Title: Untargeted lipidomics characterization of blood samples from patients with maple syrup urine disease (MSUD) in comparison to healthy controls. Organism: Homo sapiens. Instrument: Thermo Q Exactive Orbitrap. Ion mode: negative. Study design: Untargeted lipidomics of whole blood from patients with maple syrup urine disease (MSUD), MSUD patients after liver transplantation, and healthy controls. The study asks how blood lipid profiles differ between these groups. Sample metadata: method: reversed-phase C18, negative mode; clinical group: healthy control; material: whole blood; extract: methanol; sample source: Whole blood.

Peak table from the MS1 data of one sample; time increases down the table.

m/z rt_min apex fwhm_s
242.1759 2.65 6.8e4 14
407.2655 2.65 5.7e4 29
491.3379 2.66 1.5e5 6
873.6325 2.66 1.4e5 5
774.4934 2.66 1.0e5 17
776.5091 2.66 1.0e5 6
527.3951 2.66 7.5e4 3
199.1332 2.66 6.8e4 87
1011.5697 2.66 6.6e4 4
822.4934 2.66 6.1e4 5
940.5901 2.66 5.2e4 22
212.1436 2.66 5.0e4 3
201.1125 2.66 4.9e4 34
212.9786 2.66 4.3e4 9
343.2852 2.69 2.7e5 8
896.5660 2.69 1.8e5 7
463.3451 2.69 1.6e5 4
445.3705 2.69 9.5e4 5
576.4712 2.69 9.3e4 9
295.2066 2.69 8.2e4 5
435.3478 2.69 8.1e4 5
168.9883 2.69 7.4e4 66
791.5266 2.69 6.3e4 13
793.4866 2.69 5.0e4 9
241.1806 2.69 4.9e4 20
299.1494 2.69 4.0e4 25
271.1187 2.69 3.5e4 22
899.6494 2.70 2.3e5 6
713.4770 2.70 1.8e5 5
755.4857 2.70 1.5e5 10
245.1029 2.70 7.2e4 10
259.1185 2.70 6.9e4 34
957.5890 2.70 6.7e4 7
956.5863 2.70 5.5e4 17
212.1286 2.70 5.4e4 27
942.6068 2.70 5.3e4 12
156.9799 2.70 4.8e4 39
299.2591 2.70 4.6e4 27
243.1236 2.70 4.4e4 49
756.4845 2.72 2.3e5 10
782.4978 2.72 1.7e5 6
803.5917 2.72 1.4e5 6
711.4605 2.72 1.3e5 7
551.4686 2.72 1.3e5 7
529.4263 2.72 8.9e4 5
750.4730 2.72 8.3e4 5
738.4732 2.72 6.0e4 12
884.5666 2.72 5.0e4 10
477.3949 2.72 3.5e4 8
217.1076 2.72 3.4e4 33
265.1477 2.74 2.7e5 6
786.5290 2.74 2.1e5 8
760.5137 2.74 2.0e5 5
575.4684 2.74 1.9e5 10
492.3449 2.74 1.5e5 7
810.5296 2.74 1.3e5 9
820.5108 2.74 1.3e5 8
159.9744 2.74 1.2e5 8
549.4528 2.74 1.2e5 11
555.4425 2.74 1.2e5 4
766.4740 2.74 1.1e5 5
443.2420 2.74 1.0e5 4
451.3793 2.74 9.3e4 7
470.2611 2.74 8.7e4 5
776.4845 2.74 7.3e4 4
886.5801 2.74 7.3e4 12
726.4720 2.74 6.8e4 9
801.5790 2.74 6.4e4 5
277.1842 2.74 6.0e4 8
227.1284 2.74 5.2e4 68
579.4994 2.74 4.9e4 5
169.0859 2.74 4.0e4 31
139.0057 2.74 3.7e4 3
327.1904 2.74 3.5e4 5
850.5242 2.75 2.5e5 8
577.4843 2.75 1.3e5 5
899.5301 2.75 1.3e5 4
403.2640 2.75 9.4e4 9
569.4057 2.75 3.8e4 3
944.6236 2.75 3.6e4 7
173.1173 2.75 3.6e4 15
361.2780 2.75 3.6e4 7
560.3718 2.75 3.5e4 5
159.9777 2.75 3.2e4 5
291.1998 2.75 2.7e4 3
134.8933 2.76 2.2e5 25
524.2768 2.76 9.2e4 4
257.1758 2.76 5.9e4 122
848.5059 2.76 5.5e4 5
153.0909 2.76 3.0e4 14
411.3844 2.77 2.2e5 3
898.5816 2.77 2.1e5 10
578.3827 2.77 1.9e5 3
792.4914 2.77 1.0e5 3
383.3531 2.77 9.7e4 4
875.5331 2.77 8.2e4 9
335.2958 2.77 8.2e4 3
706.4678 2.77 6.0e4 3
888.5976 2.77 5.4e4 11
784.4771 2.79 2.5e5 4
508.2814 2.79 1.8e5 2
801.5120 2.79 1.7e5 12
187.0967 2.79 1.6e5 4
845.5737 2.79 1.5e5 9
330.2919 2.79 1.1e5 13
241.1080 2.79 4.9e4 44
887.5850 2.79 4.1e4 7
227.0921 2.79 3.6e4 15
225.1128 2.79 3.2e4 12
714.4741 2.80 2.1e5 9
740.4880 2.80 1.5e5 14
376.2970 2.80 9.0e4 16
704.4885 2.80 4.1e4 4
255.2189 2.80 3.3e4 15
187.1331 2.80 3.0e4 12
818.5543 2.81 2.7e5 10
715.4944 2.81 2.4e5 6
713.4769 2.81 2.1e5 6
958.6002 2.81 1.2e5 5
880.5710 2.81 1.0e5 8
604.3987 2.81 9.7e4 3
879.5621 2.81 5.9e4 9
157.0494 2.81 4.2e4 14
924.5978 2.81 4.1e4 6
927.6814 2.81 3.9e4 3
702.4728 2.81 3.7e4 9
257.1393 2.81 3.2e4 13
255.2468 2.81 3.1e4 17
315.1450 2.81 3.0e4 5
135.0437 2.81 2.8e4 18
1127.0748 2.82 2.5e5 3
1144.0635 2.82 2.5e5 3
635.0734 2.82 1.7e5 3
694.4670 2.82 1.2e5 3
323.2955 2.82 6.8e4 7
739.4936 2.82 6.4e4 9
171.0653 2.82 5.7e4 3
633.4367 2.82 4.8e4 6
737.4762 2.82 3.6e4 6
469.0293 2.82 3.5e4 11
852.5395 2.84 2.2e5 9
1155.0697 2.84 1.5e5 4
890.6133 2.84 1.1e5 5
465.4314 2.84 8.4e4 4
241.1443 2.84 3.0e4 12
301.1293 2.84 2.8e4 7
283.2805 2.84 2.6e4 5
681.4947 2.84 2.4e4 3
757.9156 2.85 2.6e5 3
457.2465 2.85 6.3e4 4
855.5020 2.85 5.7e4 3
881.5744 2.85 5.5e4 9
225.0248 2.85 3.0e4 8
163.0601 2.85 2.8e4 10
313.0786 2.86 1.5e5 4
149.0084 2.86 1.2e5 4
779.5073 2.86 1.1e5 9
479.3747 2.86 9.2e4 3
145.0494 2.86 5.1e4 71
173.0809 2.86 3.6e4 11
437.2912 2.86 2.8e4 7
155.0702 2.86 2.7e4 12
717.5089 2.87 1.5e5 5
559.4734 2.87 9.6e4 10
816.5769 2.87 8.9e4 8
571.4374 2.87 6.5e4 6
470.2543 2.87 6.4e4 4
1125.0965 2.87 5.8e4 4
965.5164 2.87 5.1e4 4
437.3639 2.87 4.1e4 4
229.1442 2.87 3.9e4 25
578.4871 2.87 3.3e4 4
166.0863 2.87 3.3e4 15
868.5718 2.87 2.9e4 7
183.0653 2.87 2.5e4 13
482.2545 2.88 2.4e5 4
752.4875 2.88 2.2e5 4
562.3877 2.88 2.1e5 3
770.5344 2.88 2.0e5 8
621.4368 2.88 1.1e5 3
904.6812 2.88 9.6e4 9
847.5903 2.88 7.3e4 11
403.3428 2.88 6.5e4 5
926.6131 2.88 4.1e4 11
229.1078 2.88 3.2e4 12
813.5475 2.88 3.0e4 4
387.3271 2.88 3.0e4 4
475.3430 2.88 3.0e4 4
509.3335 2.88 3.0e4 7
287.1138 2.88 2.9e4 5
708.4832 2.89 2.7e5 3
1185.1172 2.89 9.7e4 4
814.5601 2.89 7.9e4 6
183.1017 2.89 4.0e4 25
870.5861 2.89 3.8e4 15
838.5614 2.89 3.1e4 8
734.5938 2.89 2.8e4 5
329.1607 2.89 2.1e4 7
336.3274 2.91 2.5e5 3
929.6967 2.91 1.6e5 5
